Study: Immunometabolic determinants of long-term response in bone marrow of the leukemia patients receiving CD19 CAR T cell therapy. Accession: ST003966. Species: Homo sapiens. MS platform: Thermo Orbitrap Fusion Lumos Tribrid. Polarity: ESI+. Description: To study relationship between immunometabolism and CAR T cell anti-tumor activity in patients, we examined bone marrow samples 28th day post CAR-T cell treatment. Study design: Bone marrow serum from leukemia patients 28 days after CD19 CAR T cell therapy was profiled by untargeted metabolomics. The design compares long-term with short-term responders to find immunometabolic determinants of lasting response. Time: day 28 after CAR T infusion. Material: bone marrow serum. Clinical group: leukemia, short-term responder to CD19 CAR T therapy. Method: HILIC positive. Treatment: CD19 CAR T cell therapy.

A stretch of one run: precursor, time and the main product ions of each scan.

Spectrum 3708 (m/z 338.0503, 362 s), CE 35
51.937 47
71.037 100
87.093 51
88.063 87
110.994 44
111.096 49
164.971 53
171.189 55
203.099 51
233.127 47
277.873 59
291.195 62
302.147 48

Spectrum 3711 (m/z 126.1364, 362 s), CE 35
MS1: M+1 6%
41.038 98
61.092 35
62.088 54
69.033 100
72.013 27
81.044 83

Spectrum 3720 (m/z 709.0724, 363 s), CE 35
71.037 8
177.043 100
179.040 28
283.050 57
285.047 33
336.053 24
338.050 18

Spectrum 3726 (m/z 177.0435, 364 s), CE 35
93.050 100
146.171 88
154.920 88

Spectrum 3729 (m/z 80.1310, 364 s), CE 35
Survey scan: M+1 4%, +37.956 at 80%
44.046 46
57.066 16
60.074 37
62.088 100
77.011 16

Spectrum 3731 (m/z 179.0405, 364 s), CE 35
45.698 65
50.725 77
50.727 60
58.562 61
59.392 55
63.084 56
64.591 63
64.789 55
68.574 62
73.028 100
119.287 61
124.251 63
162.505 64

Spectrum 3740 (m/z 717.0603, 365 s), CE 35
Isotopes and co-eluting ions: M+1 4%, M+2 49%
71.037 13
73.034 8
88.063 7
177.043 41
179.040 100
181.037 52
183.034 6
234.041 4
283.049 9
285.047 47
287.044 73
289.041 36
291.038 5
338.050 11
340.047 24
342.044 18

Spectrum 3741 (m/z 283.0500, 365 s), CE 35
55.047 79
74.081 100
85.064 91
253.731 85
259.740 92
261.248 90

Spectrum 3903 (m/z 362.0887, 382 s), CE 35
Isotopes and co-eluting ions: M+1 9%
59.060 100
264.268 7

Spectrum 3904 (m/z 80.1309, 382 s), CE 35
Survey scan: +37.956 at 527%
44.046 32
49.938 9
57.077 12
60.074 40
62.088 100
68.973 12

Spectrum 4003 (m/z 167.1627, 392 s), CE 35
79.054 5
94.073 7
104.057 34
121.084 100

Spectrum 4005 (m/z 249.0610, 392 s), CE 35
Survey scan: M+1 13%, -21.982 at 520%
45.045 97
58.069 29
68.920 26
72.969 30
86.096 49
99.877 33
102.091 100
114.046 28
121.065 46
130.922 31
148.076 54
187.944 30
196.058 32
249.061 82

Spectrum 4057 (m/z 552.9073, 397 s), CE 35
90.036 45
103.100 51
151.909 48
172.055 39
180.884 45
209.028 40
265.223 41
268.090 56
269.100 100
359.228 44

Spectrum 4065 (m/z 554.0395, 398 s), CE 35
68.952 51
79.874 47
140.068 74
154.078 52
176.066 51
254.218 54
269.098 100
356.741 51
396.685 45
473.496 57

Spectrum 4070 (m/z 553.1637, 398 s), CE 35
61.903 48
105.845 43
134.942 44
140.068 79
166.083 53
186.915 47
198.008 54
239.937 49
242.864 49
245.149 57
269.099 100
285.094 56
533.613 58

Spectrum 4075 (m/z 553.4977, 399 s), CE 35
126.029 39
139.990 36
140.068 100
162.893 37
257.154 41
267.083 48
269.099 91
273.305 32
274.318 41
345.308 36
394.449 40
421.164 41
449.703 40

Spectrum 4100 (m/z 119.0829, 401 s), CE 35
58.065 77
59.068 100
59.073 39
60.076 57

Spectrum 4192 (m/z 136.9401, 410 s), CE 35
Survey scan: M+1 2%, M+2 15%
45.532 70
72.601 60
78.685 59
92.057 100
110.300 69

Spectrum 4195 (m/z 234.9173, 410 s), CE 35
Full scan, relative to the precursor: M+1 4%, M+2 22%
86.096 100
136.940 71

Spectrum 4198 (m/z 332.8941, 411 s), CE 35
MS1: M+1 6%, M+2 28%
136.940 100

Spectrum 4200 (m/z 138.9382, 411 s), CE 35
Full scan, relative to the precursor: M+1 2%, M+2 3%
40.961 100

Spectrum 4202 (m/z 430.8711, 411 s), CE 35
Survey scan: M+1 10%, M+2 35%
136.940 100
234.917 33

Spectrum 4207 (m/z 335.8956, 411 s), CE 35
136.940 30
138.938 100
140.936 21

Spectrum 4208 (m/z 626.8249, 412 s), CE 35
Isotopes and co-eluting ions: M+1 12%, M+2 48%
136.940 100
234.917 62
332.894 33

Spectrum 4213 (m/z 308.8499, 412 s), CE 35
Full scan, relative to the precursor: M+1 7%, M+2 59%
112.895 100
136.940 6

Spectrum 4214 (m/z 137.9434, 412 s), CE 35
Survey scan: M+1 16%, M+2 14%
46.359 87
51.167 96
54.688 83
59.663 100
65.455 76
67.247 88
67.273 99
67.527 79
69.498 75
72.770 89
76.435 88
78.559 94
80.119 89
84.267 82
84.871 84
87.041 92
104.930 85
105.163 96

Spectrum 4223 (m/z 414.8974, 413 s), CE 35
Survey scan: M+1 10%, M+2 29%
136.940 100
218.943 22
234.917 13

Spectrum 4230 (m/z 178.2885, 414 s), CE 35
40.961 100
91.054 6
133.178 4

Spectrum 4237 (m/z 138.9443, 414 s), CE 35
40.961 100

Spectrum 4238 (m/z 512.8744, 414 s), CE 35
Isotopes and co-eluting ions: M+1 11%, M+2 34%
136.940 100
218.943 19
234.917 36
316.920 10

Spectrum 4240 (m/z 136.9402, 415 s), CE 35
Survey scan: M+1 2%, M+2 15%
40.203 70
46.031 100
46.040 77
50.726 88
57.137 93
70.541 73
81.695 72
83.451 72
92.795 85
106.349 75
116.564 82
132.428 79

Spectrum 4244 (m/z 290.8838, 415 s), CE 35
94.929 100

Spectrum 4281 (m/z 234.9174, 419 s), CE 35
86.096 100

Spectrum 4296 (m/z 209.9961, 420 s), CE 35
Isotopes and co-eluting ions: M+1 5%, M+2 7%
49.032 39
53.064 41
53.957 38
55.911 42
76.905 40
85.945 72
87.044 100
118.842 44
151.123 46
163.977 43
176.999 44
193.133 52

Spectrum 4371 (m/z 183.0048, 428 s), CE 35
43.018 35
47.012 30
55.054 50
59.930 100
81.045 35
95.060 35
100.956 33
108.857 33
118.967 71
150.195 32
165.102 37

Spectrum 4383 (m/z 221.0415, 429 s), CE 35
49.059 49
80.947 100
87.006 49
98.975 69
117.143 56
158.157 43
159.915 48
162.016 46

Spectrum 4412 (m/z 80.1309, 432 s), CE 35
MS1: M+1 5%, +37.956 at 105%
42.042 9
44.046 38
60.074 32
61.092 5
62.088 100

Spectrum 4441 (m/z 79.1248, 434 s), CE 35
41.285 8
41.502 8
43.040 10
44.046 17
47.509 8
49.896 8
51.071 11
59.068 13
60.074 15
61.082 64
61.092 97
62.088 25
62.098 28
64.069 8
64.357 8
67.420 8
68.738 9
79.124 100

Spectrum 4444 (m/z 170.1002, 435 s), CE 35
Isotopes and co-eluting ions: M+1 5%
68.049 12
70.065 14
111.091 17
128.953 12
129.024 7
170.100 100

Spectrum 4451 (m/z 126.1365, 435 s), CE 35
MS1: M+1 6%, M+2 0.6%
54.993 87
67.979 83
68.039 100
92.956 85

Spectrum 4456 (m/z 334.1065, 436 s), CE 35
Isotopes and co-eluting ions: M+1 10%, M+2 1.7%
170.100 100

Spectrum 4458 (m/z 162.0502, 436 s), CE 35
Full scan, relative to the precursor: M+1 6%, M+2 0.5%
50.954 3
69.033 3
85.974 2
95.126 2
162.050 100

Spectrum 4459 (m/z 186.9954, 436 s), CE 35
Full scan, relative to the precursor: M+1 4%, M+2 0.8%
104.992 100

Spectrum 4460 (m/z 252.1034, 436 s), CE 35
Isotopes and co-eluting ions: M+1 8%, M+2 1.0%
170.100 100

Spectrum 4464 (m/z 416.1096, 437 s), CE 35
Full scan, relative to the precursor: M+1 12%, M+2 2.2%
170.100 100

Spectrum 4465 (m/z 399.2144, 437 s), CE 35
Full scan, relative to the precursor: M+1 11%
170.100 100

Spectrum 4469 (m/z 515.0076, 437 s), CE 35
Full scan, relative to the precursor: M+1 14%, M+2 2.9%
104.992 100
186.995 81
268.998 90

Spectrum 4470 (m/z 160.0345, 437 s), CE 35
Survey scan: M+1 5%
49.943 1
73.020 2
147.068 2
160.034 100

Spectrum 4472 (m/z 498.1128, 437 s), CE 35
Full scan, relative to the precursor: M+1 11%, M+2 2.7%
170.100 100
252.103 4
334.106 14

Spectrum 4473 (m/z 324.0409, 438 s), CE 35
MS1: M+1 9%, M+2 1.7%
160.034 100

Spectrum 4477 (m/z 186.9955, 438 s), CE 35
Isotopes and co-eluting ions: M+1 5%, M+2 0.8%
55.998 20
70.086 20
104.992 100
105.995 86
108.881 23
109.882 24
141.075 22
175.186 20

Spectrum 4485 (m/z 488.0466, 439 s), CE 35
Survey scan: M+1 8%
160.034 100
324.040 13

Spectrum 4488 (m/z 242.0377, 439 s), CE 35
160.034 100

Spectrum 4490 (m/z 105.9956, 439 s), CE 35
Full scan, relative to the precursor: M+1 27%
45.436 91
47.542 99
56.026 88
64.108 97
64.582 83
68.219 100
68.268 89
70.492 90
75.088 86
95.696 97
96.407 86

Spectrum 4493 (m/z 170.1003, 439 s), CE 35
42.933 8
54.982 8
99.055 7
124.940 7
170.100 100

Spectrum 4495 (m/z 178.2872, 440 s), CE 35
42.106 9
44.277 13
52.773 12
63.771 12
67.991 10
74.777 11
89.793 11
107.726 10
156.626 10
178.288 100

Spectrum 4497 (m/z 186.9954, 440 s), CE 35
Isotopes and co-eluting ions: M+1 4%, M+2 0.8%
74.938 88
91.874 100
137.868 92

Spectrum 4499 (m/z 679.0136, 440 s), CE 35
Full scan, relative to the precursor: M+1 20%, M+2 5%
104.992 89
105.995 9
186.995 91
187.998 26
268.998 100
270.001 50
351.001 9
352.004 6
433.004 20
434.007 24
516.010 5

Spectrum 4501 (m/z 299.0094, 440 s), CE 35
135.002 100

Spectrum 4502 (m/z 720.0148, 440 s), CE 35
104.992 67
186.995 76
268.998 100
270.001 5
351.001 7
433.004 24
515.006 10

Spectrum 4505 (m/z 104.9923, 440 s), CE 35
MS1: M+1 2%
41.608 26
41.673 24
44.680 27
44.682 25
47.301 27
58.118 28
61.748 26
64.015 100
68.455 24
75.590 27
88.630 24
92.990 26
99.460 23

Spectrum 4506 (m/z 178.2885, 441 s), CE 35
42.716 31
48.199 29
50.726 52
55.460 27
60.923 29
64.513 27
72.193 26
91.741 25
103.035 27
105.444 30
112.105 28
131.392 25
138.503 27
140.316 26
178.288 100

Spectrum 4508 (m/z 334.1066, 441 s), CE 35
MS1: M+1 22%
169.986 27
170.100 100

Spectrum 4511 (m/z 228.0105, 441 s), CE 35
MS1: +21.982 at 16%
104.992 100

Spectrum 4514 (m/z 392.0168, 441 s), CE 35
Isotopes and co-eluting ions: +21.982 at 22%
104.992 100
185.004 6
186.995 50
268.998 19

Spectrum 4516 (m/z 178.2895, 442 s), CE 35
42.491 17
45.807 16
48.759 16
50.725 24
52.125 20
56.233 16
63.820 17
64.412 17
76.815 17
89.530 20
100.636 19
103.492 21
105.717 21
113.692 18
133.749 19
143.057 17
178.287 100

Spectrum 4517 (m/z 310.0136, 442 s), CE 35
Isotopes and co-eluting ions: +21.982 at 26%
104.992 100
186.995 17

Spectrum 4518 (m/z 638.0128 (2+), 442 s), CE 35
104.992 26
186.995 59
268.998 100
270.002 4
351.001 7
433.004 32
515.007 25

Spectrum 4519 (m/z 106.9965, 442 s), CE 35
40.602 75
40.611 66
41.612 67
42.465 69
46.469 81
49.130 84
50.105 91
57.565 81
64.756 78
66.904 100
73.623 81
87.647 84
89.682 87
93.247 92
98.214 83

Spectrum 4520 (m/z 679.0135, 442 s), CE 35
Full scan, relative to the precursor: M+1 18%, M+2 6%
77.003 5
104.992 100
105.995 7
106.996 8
153.146 5
186.046 5
186.995 94
187.998 11
188.999 22
251.168 6
268.998 85
270.001 22
271.002 48
290.687 5
351.001 7
353.007 5
433.007 10
435.009 31

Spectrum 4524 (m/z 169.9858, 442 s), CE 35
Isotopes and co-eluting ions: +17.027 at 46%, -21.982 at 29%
46.928 25
51.035 26
62.006 28
78.883 26
131.921 26
138.031 36
169.985 100

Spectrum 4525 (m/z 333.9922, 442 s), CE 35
169.986 100
170.100 91

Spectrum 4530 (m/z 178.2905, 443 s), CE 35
88.078 87
91.025 78
92.911 79
122.895 100
142.033 72
169.045 76

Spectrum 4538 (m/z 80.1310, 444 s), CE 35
42.042 7
44.046 33
48.074 6
58.070 7
60.074 27
61.092 4
62.088 100
